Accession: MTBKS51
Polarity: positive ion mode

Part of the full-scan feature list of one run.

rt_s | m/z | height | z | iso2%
164 | 125.025 | 9.2e1 | - | -
166 | 186.959 | 6.3e1 | - | -
168 | 299.051 | 3.2e1 | - | -
168 | 283.078 | 2.8e1 | - | -
169 | 238.096 | 1.1e2 | - | -
169 | 400.140 | 1.0e2 | - | -
171 | 186.958 | 6.0e1 | - | -
176 | 570.084 | 8.4e1 | - | -
178 | 284.995 | 6.0e1 | - | -
181 | 130.067 | 7.1e1 | - | -
181 | 239.148 | 4.7e1 | - | -
182 | 143.040 | 2.8e1 | - | -
184 | 196.049 | 3.1e1 | - | -
186 | 532.158 | 3.2e1 | - | -
187 | 154.987 | 3.9e1 | - | -
187 | 111.021 | 4.9e1 | - | -
188 | 117.091 | 5.3e1 | - | -
188 | 332.023 | 3.4e1 | - | -
189 | 334.034 | 1.0e2 | - | -
189 | 349.106 | 4.7e1 | - | -
189 | 342.169 | 3.3e1 | - | -
191 | 155.037 | 5.5e1 | - | -
191 | 382.017 | 4.4e1 | - | -
192 | 193.054 | 5.8e1 | - | -
193 | 191.035 | 7.5e1 | - | -
193 | 189.078 | 4.9e1 | - | -
196 | 182.973 | 3.3e1 | - | -
197 | 307.170 | 6.7e1 | - | -
197 | 732.252 | 5.7e1 | - | -
198 | 186.960 | 6.7e1 | - | -
200 | 438.112 | 5.6e1 | - | -
200 | 423.023 | 4.9e1 | - | -
200 | 449.066 | 4.8e1 | - | -
200 | 498.161 | 1.1e2 | - | -
200 | 1040.118 | 9.7e1 | 1 | 86
200 | 185.124 | 9.3e1 | - | -
200 | 996.074 | 6.9e1 | - | -
200 | 204.125 | 5.7e1 | - | -
200 | 234.100 | 5.7e1 | - | -
200 | 138.130 | 5.2e1 | - | -
